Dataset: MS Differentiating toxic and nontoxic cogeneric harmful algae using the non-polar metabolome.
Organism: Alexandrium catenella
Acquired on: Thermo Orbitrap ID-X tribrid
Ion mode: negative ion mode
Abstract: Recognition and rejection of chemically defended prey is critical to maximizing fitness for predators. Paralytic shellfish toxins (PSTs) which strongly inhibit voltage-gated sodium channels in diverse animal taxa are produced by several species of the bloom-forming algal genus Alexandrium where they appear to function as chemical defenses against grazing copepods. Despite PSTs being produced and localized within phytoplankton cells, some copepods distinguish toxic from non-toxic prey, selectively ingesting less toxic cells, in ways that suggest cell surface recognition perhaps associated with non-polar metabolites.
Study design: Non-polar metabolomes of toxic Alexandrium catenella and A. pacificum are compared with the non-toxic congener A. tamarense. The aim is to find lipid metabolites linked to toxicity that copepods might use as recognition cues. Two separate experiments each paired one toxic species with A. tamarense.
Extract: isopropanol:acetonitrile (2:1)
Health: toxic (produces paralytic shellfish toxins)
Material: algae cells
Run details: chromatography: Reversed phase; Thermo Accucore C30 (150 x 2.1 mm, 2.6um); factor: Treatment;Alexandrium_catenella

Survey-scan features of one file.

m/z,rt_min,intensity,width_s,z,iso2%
877.657,6.42,9.1e4,4,-,-
1175.745,6.42,8.5e4,4,1,-
369.035,6.42,7.6e4,23,-,-
280.985,6.42,7.1e4,29,-,-
1001.543,6.43,3.4e5,4,1,31
815.626,6.43,1.8e5,4,1,-
1384.796,6.43,1.2e5,4,1,-
1826.241,6.43,8.4e4,3,1,-
1259.749,6.43,8.3e4,4,1,-
533.006,6.43,7.6e4,38,-,-
1801.228,6.43,7.6e4,2,-,-
1550.017,6.43,2.1e5,3,1,42
447.027,6.43,8.1e4,16,-,-
1025.586,6.44,2.4e5,7,1,30
724.503,6.44,1.8e5,3,-,-
565.011,6.44,8.6e4,37,-,-
597.054,6.44,7.7e4,43,-,-
236.996,6.44,7.3e4,4,-,-
479.090,6.44,7.1e4,34,-,-
431.032,6.44,7.1e4,38,-,-
719.532,6.45,2.6e5,4,1,-
1210.005,6.45,2.5e5,2,1,-
1361.963,6.45,1.4e5,3,1,-
1407.878,6.45,1.2e5,3,1,-
351.008,6.45,9.2e4,6,-,-
637.010,6.45,7.1e4,49,-,-
286.993,6.45,6.8e4,42,-,-
1236.021,6.46,3.3e5,3,1,32
975.682,6.46,3.0e5,3,1,-
1455.912,6.46,1.7e5,4,1,55
1606.096,6.46,1.5e5,3,1,-
445.012,6.46,8.2e4,28,-,-
1238.904,6.46,8.1e4,3,1,-
1044.600,6.46,7.5e4,3,-,-
927.469,6.47,3.7e5,3,1,40
1520.104,6.47,3.0e5,3,1,65
967.689,6.47,2.1e5,7,-,-
750.519,6.47,1.6e5,4,-,-
1115.702,6.47,1.4e5,4,1,-
173.436,6.47,1.2e5,7,-,-
1141.686,6.47,1.1e5,7,1,-
316.948,6.47,8.8e4,12,-,-
529.031,6.47,8.2e4,21,-,-
1166.795,6.47,8.0e4,3,-,-
551.037,6.47,7.9e4,7,-,-
1025.712,6.47,7.8e4,9,1,84
1174.620,6.47,7.7e4,2,-,-
397.889,6.47,7.5e4,14,-,-
593.082,6.47,7.1e4,22,-,-
1288.036,6.48,3.1e5,3,1,35
719.583,6.48,1.6e5,3,1,-
963.477,6.48,1.2e5,5,1,-
451.039,6.48,9.3e4,36,-,-
709.562,6.48,7.5e4,3,-,-
439.416,6.48,7.5e4,8,-,-
236.106,6.48,7.1e4,6,-,-
543.504,6.49,2.1e5,4,1,-
1234.043,6.49,1.5e5,3,1,-
755.539,6.49,1.4e5,3,-,-
1261.039,6.49,1.3e5,3,-,-
947.662,6.49,1.1e5,6,1,-
830.621,6.49,1.1e5,4,-,-
629.491,6.49,1.1e5,3,-,-
1287.038,6.49,9.6e4,2,-,-
986.703,6.49,9.1e4,8,-,-
667.509,6.49,8.1e4,3,-,-
731.525,6.49,8.1e4,2,-,-
262.995,6.49,7.3e4,12,-,-
577.011,6.49,7.0e4,12,-,-
1012.719,6.49,7.0e4,6,-,-
765.567,6.50,3.6e5,4,1,-
809.575,6.50,2.4e5,5,1,-
973.679,6.50,2.2e5,7,-,-
1062.065,6.50,1.9e5,3,1,-
705.677,6.50,1.5e5,4,1,-
1028.605,6.50,1.3e5,5,1,-
180.973,6.50,9.9e4,5,-,-
218.989,6.50,9.9e4,21,-,-
808.578,6.50,9.6e4,4,-,-
939.693,6.50,9.4e4,6,1,-
949.678,6.50,8.8e4,4,-,-
1037.731,6.50,8.7e4,4,-,-
408.991,6.50,8.4e4,12,-,-
959.683,6.50,8.2e4,7,1,-
294.179,6.50,8.1e4,7,-,-
695.032,6.50,7.9e4,31,-,-
1148.055,6.50,7.8e4,3,-,-
943.689,6.50,7.1e4,9,1,-
174.956,6.51,1.7e5,8,-,-
1149.729,6.51,1.6e5,4,1,-
723.578,6.51,1.5e5,4,-,-
825.641,6.51,1.4e5,3,1,-
724.581,6.51,1.4e5,2,-,-
1314.051,6.51,1.3e5,3,1,-
745.599,6.51,1.1e5,4,-,-
843.621,6.51,8.7e4,3,-,-
1041.704,6.51,8.4e4,7,1,-
1260.060,6.51,8.2e4,2,-,-
523.474,6.51,8.0e4,4,-,-
495.479,6.51,7.9e4,7,-,-
